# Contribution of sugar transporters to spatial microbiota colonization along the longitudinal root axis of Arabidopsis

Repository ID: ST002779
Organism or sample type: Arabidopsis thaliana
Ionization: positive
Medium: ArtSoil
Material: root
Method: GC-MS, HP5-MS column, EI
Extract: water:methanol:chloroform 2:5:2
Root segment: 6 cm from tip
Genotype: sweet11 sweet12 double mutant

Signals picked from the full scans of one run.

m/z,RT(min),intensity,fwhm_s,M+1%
247.1,9.04,1.2e4,1,-
341.0,9.09,7.4e4,1,34
73.1,9.09,4.3e4,2,-
429.1,9.09,3.5e4,1,43
325.0,9.09,1.6e4,1,30
131.0,9.14,9.5e3,2,-
227.1,9.27,1.2e4,1,17
184.0,9.32,1.3e4,2,11
221.1,9.45,1.6e4,1,24
132.1,9.51,9.9e3,1,-
73.1,9.51,4.4e4,2,9
215.1,9.51,3.5e4,1,18
145.1,9.51,3.6e5,1,9
115.1,9.51,3.5e5,1,9
97.1,9.51,3.3e5,1,9
127.1,9.51,1.9e5,1,-
129.1,9.51,1.4e5,1,10
69.1,9.51,1.1e5,1,12
111.1,9.51,7.4e4,1,12
128.1,9.51,7.0e4,1,-
109.1,9.51,6.7e4,1,-
72.1,9.51,4.4e4,2,-
71.1,9.51,4.1e4,1,-
83.1,9.51,3.2e4,1,-
87.1,9.51,2.7e4,1,10
201.2,9.51,2.4e4,1,16
85.1,9.51,2.2e4,1,-
114.1,9.51,2.2e4,1,-
84.1,9.51,2.1e4,1,-
110.1,9.51,1.5e4,1,-
96.1,9.51,1.4e4,2,-
95.1,9.51,1.4e4,2,-
82.1,9.51,1.2e4,1,-
193.0,9.60,1.5e4,2,18
149.1,9.60,1.5e4,2,13
204.1,9.60,2.7e5,1,21
218.1,9.60,1.6e5,1,19
73.1,9.60,9.9e4,2,10
100.0,9.60,3.1e4,1,-
188.1,9.60,2.8e4,1,-
133.0,9.60,1.1e4,2,-
116.0,9.60,1.1e4,1,-
189.0,9.60,1.1e4,1,-
278.1,9.61,1.9e4,1,26
306.1,9.61,1.2e4,1,31
156.1,9.65,4.7e4,1,15
141.1,9.72,1.6e4,1,14
145.1,9.83,9.7e3,1,-
201.1,9.83,2.1e4,1,19
219.1,9.90,1.3e5,2,24
218.1,9.90,1.2e5,2,-
73.1,9.90,1.0e5,2,10
117.1,9.90,6.7e4,2,11
291.1,9.90,5.0e4,2,-
292.1,9.90,3.0e4,2,-
101.1,9.90,2.9e4,2,-
100.0,9.90,1.5e4,2,-
129.0,9.90,1.4e4,2,-
293.1,9.90,1.2e4,2,30
203.1,9.90,1.1e4,2,-
202.1,9.90,1.1e4,1,-
131.0,9.90,1.1e4,2,-
130.0,9.90,1.0e4,2,-
128.1,9.90,1.8e4,2,-
85.1,9.91,1.5e4,1,-
71.1,9.91,1.9e4,1,-
73.1,9.99,4.0e4,2,11
221.1,9.99,5.5e4,2,24
281.0,9.99,2.2e4,2,26
355.1,9.99,1.3e4,2,32
267.0,9.99,1.1e4,2,31
201.1,10.04,2.6e4,2,20
145.1,10.04,1.2e4,2,-
220.1,10.07,9.8e3,2,25
218.1,10.39,2.0e4,1,21
243.1,10.46,1.9e4,1,22
350.1,10.64,1.3e4,1,37
155.1,10.78,1.7e4,2,15
211.0,10.79,1.3e4,1,16
281.0,10.89,3.5e4,2,29
415.0,10.89,1.1e4,2,42
326.9,10.90,1.3e4,2,32
73.1,10.92,6.4e4,2,11
133.0,10.92,1.0e4,2,-
233.1,10.93,3.1e4,2,21
245.0,10.93,1.7e4,2,21
189.1,10.93,1.2e4,2,-
190.1,10.93,1.0e4,2,-
174.1,11.02,1.2e4,2,21
73.1,11.03,3.8e4,2,11
117.1,11.03,2.4e4,2,15
116.0,11.03,1.6e4,2,-
109.1,11.11,9.5e3,2,-
159.1,11.11,1.2e5,2,16
73.1,11.11,7.9e4,2,10
155.1,11.11,7.0e4,2,14
83.1,11.11,6.8e4,2,8
97.1,11.11,6.0e4,2,10
75.0,11.11,5.4e4,2,-
216.1,11.11,4.8e4,2,23
245.1,11.11,3.9e4,2,26
215.1,11.11,3.9e4,2,-
143.0,11.11,3.8e4,2,15
69.0,11.11,2.9e4,2,-
117.0,11.11,2.7e4,2,11
139.1,11.11,2.5e4,2,12
231.1,11.11,1.9e4,2,18
125.1,11.11,1.8e4,2,-
213.1,11.11,1.7e4,2,-
127.1,11.11,1.5e4,2,18
111.1,11.11,1.5e4,2,14
129.0,11.11,1.3e4,2,-
229.1,11.12,9.8e3,2,-
191.1,11.13,2.7e4,2,19
174.1,11.15,1.1e4,2,22
176.1,11.23,1.6e4,2,16
217.0,11.23,1.1e4,2,-
100.1,11.24,1.5e4,2,-
232.1,11.25,9.8e4,2,20
218.1,11.25,1.8e4,2,25
156.1,11.27,1.8e5,2,14
73.1,11.27,5.5e4,3,-
230.1,11.27,1.6e4,2,23
258.1,11.27,2.1e4,2,23
86.0,11.33,9.7e3,2,-
174.1,11.33,1.5e5,2,18
304.2,11.33,4.6e4,2,33
73.0,11.33,3.8e4,2,-
117.0,11.39,2.4e4,2,12
213.1,11.39,1.4e4,2,17
131.0,11.39,9.6e3,4,-
173.1,11.39,4.8e4,2,19
73.1,11.39,4.7e4,2,11
97.1,11.39,3.6e4,2,12
155.1,11.39,3.4e4,2,16
229.1,11.39,1.7e4,2,20
245.1,11.39,1.6e4,2,22
159.0,11.39,1.6e4,2,18
231.1,11.39,1.6e4,2,20
157.0,11.39,1.4e4,2,20
83.1,11.39,1.4e4,2,-
111.1,11.39,1.1e4,2,14
115.1,11.39,9.5e3,2,-
143.0,11.39,9.5e3,2,-
314.1,11.40,1.7e4,2,29
263.2,11.46,7.9e4,2,23
278.2,11.46,1.3e4,2,26
239.0,11.51,2.1e4,1,22
342.1,11.51,1.2e4,1,33
221.1,11.62,3.2e4,2,23
207.0,11.62,1.5e4,3,22
217.0,11.69,1.1e4,2,21
383.2,11.79,2.5e4,2,26
363.1,11.79,2.1e4,2,21
148.1,11.80,1.9e5,2,14
174.1,11.81,8.5e4,2,14
133.1,11.81,1.4e4,2,-
159.1,11.93,9.6e3,2,18
156.1,12.03,1.0e4,2,-
73.1,12.04,3.2e4,3,-
342.2,12.04,3.8e4,1,32
239.0,12.04,2.7e4,1,23
128.0,12.18,1.2e4,2,-
156.1,12.18,1.1e4,2,-
246.1,12.18,6.1e4,2,22
96.1,12.28,2.2e4,2,-
218.1,12.28,1.9e4,2,21
192.1,12.28,1.4e4,2,18
61.0,12.28,1.4e4,2,-
174.1,12.35,1.2e4,2,-
257.2,12.39,9.4e3,2,19
355.1,12.50,1.2e4,2,34
116.1,12.67,2.6e4,2,-
73.1,12.67,4.2e4,2,-
231.1,12.67,2.4e4,2,-
132.1,12.67,1.6e4,2,-
141.1,12.67,1.5e4,2,19
188.1,12.67,1.2e4,2,-
103.0,12.82,1.0e4,2,12
217.1,12.82,1.1e4,2,-
173.1,12.86,1.0e4,2,17
268.1,12.90,1.2e4,2,24
199.1,12.90,1.1e4,2,21
277.2,12.91,2.6e4,2,25
292.2,12.91,1.1e4,2,30
97.1,12.96,1.4e4,2,15
100.0,13.02,1.5e4,2,-
217.1,13.04,4.0e4,2,20
204.1,13.04,3.9e4,2,20
73.1,13.04,3.7e4,2,12
333.1,13.04,9.8e3,2,36
221.1,13.08,1.5e4,2,22
133.0,13.25,1.6e4,2,-
227.1,13.25,1.2e4,1,27
317.1,13.25,1.1e4,2,32
147.1,13.26,1.6e5,3,-
73.1,13.26,1.3e5,2,12
103.0,13.26,6.6e4,2,11
189.1,13.26,3.8e4,2,21
203.1,13.26,1.8e4,2,-
191.1,13.26,1.7e4,2,19
277.1,13.26,1.6e4,2,-
149.0,13.26,1.5e4,3,11
332.1,13.26,1.4e4,2,37
157.0,13.26,9.8e3,2,-
217.1,13.26,1.9e5,2,26
205.1,13.26,9.8e4,2,21
319.1,13.26,8.4e4,2,29
307.1,13.26,5.7e4,2,30
129.0,13.26,5.3e4,2,-
204.1,13.26,3.4e4,2,-
117.0,13.26,2.9e4,2,-
243.1,13.26,1.5e4,2,23
131.0,13.26,1.3e4,3,-
130.0,13.26,1.6e4,3,-
186.1,13.27,1.1e5,2,14
155.0,13.27,1.1e5,2,19
128.0,13.27,6.5e4,2,-
171.0,13.27,4.1e4,2,13
101.0,13.27,2.8e4,2,-
102.0,13.27,1.3e4,2,-
154.0,13.27,1.0e4,2,-
116.0,13.27,9.4e3,2,-
146.0,13.27,3.2e4,2,-
127.0,13.27,1.9e4,3,-
77.0,13.27,1.6e4,3,-
117.0,13.43,1.5e4,2,15
171.0,13.50,1.6e4,2,19
243.1,13.51,1.5e4,2,23
292.1,13.52,1.0e4,2,-
217.1,13.52,2.2e4,2,-
205.1,13.52,1.9e4,2,21
333.1,13.52,1.1e4,2,-
103.0,13.52,1.0e4,3,13
299.0,13.53,2.0e4,2,27
357.1,13.53,1.9e4,2,30
156.1,13.56,1.1e5,2,15
155.1,13.56,5.7e4,2,-
245.1,13.56,3.4e4,2,22
203.1,13.56,1.4e4,2,-
131.0,13.56,1.2e4,4,-
73.1,13.57,9.6e4,2,11
133.0,13.57,1.1e4,2,-
217.1,13.58,2.3e5,1,25
232.1,13.58,2.3e4,2,-
450.2,13.58,2.1e4,2,39
305.1,13.58,1.5e4,1,26
191.0,13.58,1.3e4,1,23
257.1,13.58,1.0e4,2,30
295.0,13.69,1.1e4,1,25
214.1,13.82,4.7e4,2,15
77.0,13.82,3.6e4,2,-
121.0,13.82,3.6e4,2,10
120.0,13.82,3.2e4,2,-
91.0,13.82,1.1e4,2,-
93.0,13.82,1.1e4,2,-
204.1,13.97,1.4e4,1,25
273.1,14.01,8.2e4,2,22
73.1,14.01,4.8e4,2,12
347.1,14.01,2.0e4,2,32
363.1,14.01,1.8e4,2,29
211.0,14.01,1.1e4,2,18
375.1,14.01,1.9e4,2,35
258.2,14.08,2.1e4,2,20
117.0,14.08,1.7e4,2,-
285.2,14.09,1.8e4,2,25
217.1,14.09,1.1e4,2,-
118.1,14.11,1.4e4,2,-
209.1,14.11,1.3e4,2,24
224.1,14.11,1.2e4,2,21
73.1,14.28,9.6e4,2,11
290.1,14.28,1.1e4,2,27
133.0,14.28,1.1e4,2,-
173.0,14.29,7.7e4,2,14
157.0,14.29,5.7e4,2,14
316.1,14.29,5.0e4,2,24
129.0,14.29,1.9e4,2,-
246.1,14.29,1.2e4,2,-
245.1,14.35,3.1e4,2,-
264.1,14.36,9.9e3,2,25
221.1,14.39,1.3e4,2,21
228.1,14.44,3.1e4,2,21
129.0,14.44,1.5e4,2,-
213.1,14.44,1.4e4,2,19
173.0,14.50,1.5e4,2,19
157.0,14.50,1.2e4,2,15
316.1,14.50,9.6e3,2,26
205.1,14.58,1.8e4,2,20
275.1,14.58,1.2e4,2,30
217.1,14.59,2.4e4,2,22
219.1,14.59,9.4e3,2,-
103.0,14.59,9.9e3,3,-
133.0,14.59,9.8e3,2,-
73.1,14.59,1.2e5,2,12
131.0,14.59,1.1e4,2,-
331.1,14.60,1.4e5,1,31
188.1,14.60,4.8e4,2,-
431.2,14.60,3.9e4,1,38
187.1,14.60,3.7e4,2,-
446.2,14.60,3.6e4,1,40
243.1,14.60,3.1e4,2,25
189.1,14.60,2.9e4,2,-
100.0,14.60,2.9e4,2,-
201.1,14.60,2.0e4,2,-
261.1,14.60,1.9e4,2,30
171.0,14.60,1.9e4,2,-
146.1,14.60,1.5e4,2,-
173.0,14.60,1.2e4,2,-
330.1,14.60,1.1e4,1,-
245.1,14.60,1.0e4,2,-
356.1,14.60,1.0e4,1,-
316.1,14.60,1.6e4,2,-
357.1,14.60,1.3e4,2,37
518.3,14.64,1.7e4,2,49
428.2,14.64,9.7e3,2,44
191.1,14.68,1.6e4,2,23
204.1,14.70,9.5e4,2,-
205.1,14.75,4.9e5,2,19
73.1,14.75,4.0e5,2,9
147.1,14.75,3.4e5,2,16
160.1,14.75,2.5e5,2,17
217.1,14.75,2.3e5,2,24
103.1,14.75,9.5e4,2,10
157.0,14.75,8.5e4,2,18
129.0,14.75,7.8e4,2,-
229.1,14.75,6.6e4,2,-
117.0,14.75,6.4e4,2,11
204.1,14.75,5.6e4,2,-
189.1,14.75,5.3e4,2,-
133.0,14.75,4.9e4,2,16
191.1,14.75,3.1e4,2,17
291.1,14.75,2.9e4,2,32
89.0,14.75,2.2e4,2,11
131.0,14.75,2.0e4,2,-
230.1,14.75,1.9e4,2,-
201.1,14.75,1.9e4,2,-
274.1,14.75,1.8e4,2,-
262.1,14.75,1.7e4,2,22
130.0,14.75,1.7e4,2,-
233.1,14.75,1.5e4,2,-
216.1,14.75,1.5e4,2,-
221.1,14.75,1.3e4,2,-
163.0,14.75,1.2e4,2,16
306.1,14.75,1.2e4,2,-
143.0,14.75,1.1e4,2,-
232.1,14.75,1.1e4,2,-
100.0,14.75,1.0e4,2,-
101.0,14.75,9.7e3,2,-
319.2,14.75,7.1e5,2,30
307.1,14.75,3.0e4,2,26
231.1,14.75,2.7e4,2,-
305.1,14.75,2.7e4,2,-
277.1,14.75,2.2e4,2,-
364.2,14.75,2.1e4,2,-
190.1,14.75,1.4e4,2,-
365.2,14.75,1.1e4,2,-
234.1,14.75,1.0e4,2,-
174.1,14.80,2.9e4,2,21
317.2,14.80,1.9e4,2,35
156.1,14.80,1.8e4,2,-
73.1,14.91,6.8e4,2,10
103.0,14.91,2.2e4,2,13
117.0,14.91,1.2e4,4,14
129.0,14.91,1.1e4,2,-
319.1,14.91,8.8e4,2,32
205.1,14.91,6.7e4,2,20
217.1,14.91,2.8e4,2,-
160.1,14.91,2.8e4,2,-
157.1,14.91,1.2e4,2,17
133.0,14.91,1.1e4,2,-
218.1,14.95,4.8e4,2,19
374.1,15.07,1.2e4,2,31
217.1,15.33,1.5e4,2,25
204.1,15.34,4.0e4,2,23
191.1,15.34,2.0e4,2,22
117.0,15.53,9.6e3,3,14
205.1,15.55,1.9e4,2,21
305.1,15.55,1.7e4,2,33
103.0,15.55,9.8e3,3,15
292.1,15.55,3.4e4,2,27
217.1,15.55,2.4e4,2,24
319.1,15.55,2.1e4,2,36
333.1,15.56,1.2e4,2,31
117.0,15.63,4.2e5,2,10
132.0,15.63,2.3e5,2,-
75.0,15.63,1.9e5,2,8
131.0,15.63,6.9e4,2,-
133.0,15.63,4.8e4,2,-
69.1,15.63,3.1e4,2,-
116.1,15.63,2.3e4,2,-
97.1,15.63,1.9e4,2,-
98.1,15.63,1.6e4,2,-
134.0,15.63,1.2e4,2,-
67.1,15.63,1.2e4,2,-
111.1,15.63,1.0e4,2,-
61.0,15.63,9.9e3,2,8
84.0,15.63,9.8e3,2,-
313.2,15.64,5.5e5,1,25
73.1,15.64,2.5e5,2,11
129.0,15.64,1.7e5,2,14
